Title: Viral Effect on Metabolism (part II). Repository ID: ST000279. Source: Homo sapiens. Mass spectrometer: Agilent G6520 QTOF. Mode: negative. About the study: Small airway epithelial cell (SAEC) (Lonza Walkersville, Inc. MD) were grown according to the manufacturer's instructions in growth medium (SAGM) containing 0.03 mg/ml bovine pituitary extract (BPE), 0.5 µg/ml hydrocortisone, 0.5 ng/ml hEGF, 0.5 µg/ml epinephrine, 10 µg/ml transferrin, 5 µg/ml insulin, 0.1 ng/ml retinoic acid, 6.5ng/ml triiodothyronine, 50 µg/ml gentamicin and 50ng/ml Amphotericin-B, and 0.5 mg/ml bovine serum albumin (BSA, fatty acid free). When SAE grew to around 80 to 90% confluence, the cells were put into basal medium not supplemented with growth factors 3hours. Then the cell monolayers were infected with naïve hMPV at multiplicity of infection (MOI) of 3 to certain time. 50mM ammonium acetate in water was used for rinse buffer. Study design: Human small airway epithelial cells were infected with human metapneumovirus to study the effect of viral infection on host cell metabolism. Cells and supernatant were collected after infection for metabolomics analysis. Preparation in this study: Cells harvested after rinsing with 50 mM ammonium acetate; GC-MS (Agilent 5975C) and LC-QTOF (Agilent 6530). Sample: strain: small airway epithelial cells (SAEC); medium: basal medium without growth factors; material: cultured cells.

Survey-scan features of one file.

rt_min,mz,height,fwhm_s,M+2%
10.65,474.946,1.1e3,9,-
10.65,458.906,1.1e3,24,-
10.67,456.834,2.6e3,51,-
10.67,222.929,1.9e3,74,-
10.67,217.082,1.5e3,48,-
10.67,392.862,1.5e3,17,-
10.67,628.770,1.5e3,52,-
10.67,304.935,1.2e3,17,-
10.67,371.074,1.0e3,32,-
10.67,288.897,1.0e3,17,-
10.68,392.935,1.8e3,53,-
10.70,263.011,2.2e3,57,-
10.70,840.697,1.3e3,30,-
10.70,275.051,1.1e3,28,-
10.70,534.811,1.0e3,26,-
10.72,546.823,2.0e3,40,-
10.72,329.062,1.5e3,31,-
10.72,277.015,1.5e3,6,-
10.72,718.758,1.1e3,43,-
10.73,302.947,1.3e3,43,-
10.73,540.819,1.3e3,25,-
10.73,344.866,1.0e3,45,-
10.75,230.987,2.6e3,158,-
10.75,392.859,1.6e3,7,-
10.75,347.884,1.3e3,38,-
10.75,444.972,1.3e3,114,-
10.75,297.040,1.3e3,10,-
10.75,205.051,1.1e3,11,-
10.75,450.979,1.1e3,20,-
10.77,824.724,2.2e3,37,-
10.77,416.890,1.8e3,31,-
10.77,450.830,1.3e3,38,-
10.77,225.079,1.1e3,19,-
10.77,82.975,1.0e3,46,-
10.77,482.868,9.2e2,16,-
10.78,286.900,1.9e3,17,-
10.78,146.046,1.6e3,32,-
10.78,347.888,1.4e3,13,-
10.78,135.971,9.3e2,115,-
10.78,428.849,9.1e2,22,-
10.78,234.049,8.9e2,16,-
10.80,382.978,1.4e3,38,-
10.80,532.933,1.1e3,22,-
10.80,494.968,1.1e3,90,-
10.80,556.795,1.1e3,28,-
10.80,408.851,1.0e3,18,-
10.80,348.909,8.9e2,28,-
10.82,269.043,2.1e3,72,-
10.82,458.826,1.3e3,45,-
10.82,408.843,9.9e2,22,-
10.82,367.880,9.2e2,19,-
10.82,215.038,9.1e2,59,-
10.83,253.072,1.5e3,41,-
10.83,220.065,1.2e3,38,-
10.83,291.097,1.0e3,16,-
10.85,277.016,1.4e3,7,-
10.85,466.955,1.3e3,53,-
10.85,220.944,1.1e3,67,-
10.85,353.019,1.1e3,15,-
10.87,99.006,2.1e3,65,-
10.87,304.929,1.2e3,13,-
10.87,176.928,1.1e3,71,-
10.87,244.980,9.0e2,12,-
10.88,328.893,1.6e3,48,-
10.88,375.006,1.1e3,39,-
10.90,255.026,2.5e3,84,-
10.90,209.069,1.8e3,154,-
10.90,522.806,1.5e3,49,-
10.90,194.983,1.1e3,20,-
10.90,401.870,9.4e2,26,-
10.92,286.905,2.1e3,24,-
10.92,380.980,1.3e3,30,-
10.92,297.041,9.5e2,7,-
10.93,162.960,2.3e3,59,-
10.93,368.896,1.3e3,23,-
10.93,540.823,1.1e3,25,-
10.93,345.082,1.0e3,13,-
10.93,476.174,1.0e3,21,-
10.93,189.064,9.7e2,41,-
10.95,180.952,2.3e3,50,-
10.95,392.862,1.5e3,18,-
10.95,199.171,1.3e3,24,-
10.95,248.895,1.0e3,62,-
10.97,134.973,2.1e3,111,-
10.98,277.012,1.6e3,9,-
10.98,178.981,1.1e3,65,-
10.98,532.928,1.0e3,20,-
11.00,360.991,1.7e3,56,-
11.02,466.958,1.1e3,11,-
11.02,407.015,1.1e3,9,-
11.03,98.952,2.5e3,113,-
11.03,143.020,1.2e3,47,-
11.05,189.943,1.4e3,59,-
11.07,235.181,1.4e3,81,-
11.07,368.886,1.1e3,6,-
11.07,178.984,8.8e2,13,-
11.08,605.997,1.0e3,71,-
11.08,261.126,1.0e3,35,-
11.08,780.026,9.5e2,12,-
11.08,347.881,8.8e2,9,-
